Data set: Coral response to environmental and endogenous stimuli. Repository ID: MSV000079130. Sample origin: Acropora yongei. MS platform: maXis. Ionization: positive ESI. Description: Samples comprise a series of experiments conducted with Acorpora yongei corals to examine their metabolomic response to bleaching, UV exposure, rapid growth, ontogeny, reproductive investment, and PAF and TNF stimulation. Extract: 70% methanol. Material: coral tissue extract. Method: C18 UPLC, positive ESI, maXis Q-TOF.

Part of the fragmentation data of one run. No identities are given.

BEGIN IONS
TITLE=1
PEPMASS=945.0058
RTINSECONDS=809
807.7028 100
135.0053 81
694.6257 81
231.1066 71
814.7031 64
763.6936 62
851.5969 58
792.1790 57
794.3089 57
808.6307 51
END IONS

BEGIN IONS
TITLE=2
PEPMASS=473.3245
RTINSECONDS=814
473.3184 100
202.0581 43
268.1264 33
223.0626 24
149.0491 23
401.8839 18
408.3569 17
385.8180 15
200.0630 14
201.0656 14
END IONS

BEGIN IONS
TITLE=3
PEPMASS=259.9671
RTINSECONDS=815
200.9262 100
236.9490 61
208.9324 40
218.9359 35
196.9191 34
132.9803 32
219.9408 29
180.8860 28
134.9474 27
216.9380 27
END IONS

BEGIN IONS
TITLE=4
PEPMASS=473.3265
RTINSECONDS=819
473.3234 100
200.0632 42
207.0685 34
223.0661 28
225.0757 25
338.1542 22
202.0570 21
345.2283 20
382.1990 19
419.7930 18
END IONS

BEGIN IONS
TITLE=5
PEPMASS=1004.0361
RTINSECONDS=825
943.9885 100
793.1198 26
878.6094 26
897.8858 23
803.2064 23
810.2948 23
115.0324 17
891.4985 17
950.6393 17
783.7374 15
END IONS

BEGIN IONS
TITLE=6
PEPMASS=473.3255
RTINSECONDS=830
473.3245 100
223.0653 56
200.0615 56
207.0711 56
202.0626 30
225.0815 28
149.0495 26
224.0613 24
208.0702 24
133.0511 23
END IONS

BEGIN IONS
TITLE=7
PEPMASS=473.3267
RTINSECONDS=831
223.0654 100
207.0692 35
225.0802 24
432.8719 22
379.3174 22
356.3879 22
374.8692 22
419.8255 21
117.9968 20
381.3472 20
END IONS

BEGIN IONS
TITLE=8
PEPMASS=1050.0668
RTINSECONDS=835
129.0525 100
892.7825 13
935.5193 13
794.6450 13
843.3176 10
1005.9682 9
132.9046 9
130.0522 8
934.5334 8
885.7736 8
END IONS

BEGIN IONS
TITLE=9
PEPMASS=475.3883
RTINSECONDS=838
223.0621 100
473.3194 90
207.0686 71
167.0580 45
200.0600 45
225.0804 37
224.0615 31
133.0541 29
331.9068 25
346.8570 24
END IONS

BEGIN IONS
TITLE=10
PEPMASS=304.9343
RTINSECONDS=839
263.9053 100
245.8952 59
237.8796 54
209.8771 40
228.8827 40
255.8973 36
239.8761 30
227.8812 28
225.8961 22
229.8879 21
END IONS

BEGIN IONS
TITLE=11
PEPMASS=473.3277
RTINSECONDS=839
223.0637 100
207.0711 83
269.1301 34
312.9127 30
149.0443 28
200.0662 25
167.0523 23
225.0892 22
357.9940 22
323.1443 22
END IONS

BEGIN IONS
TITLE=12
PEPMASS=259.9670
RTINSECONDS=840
200.9264 100
218.9359 29
236.9470 27
238.9133 26
198.9244 24
252.9508 23
237.9483 22
182.9313 19
190.9166 16
220.9433 15
END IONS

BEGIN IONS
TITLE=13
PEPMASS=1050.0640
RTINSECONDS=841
129.0538 100
732.8225 13
854.3745 11
923.0217 11
945.7855 10
896.7767 9
1030.9882 8
1025.0156 8
662.2810 8
869.8535 8
END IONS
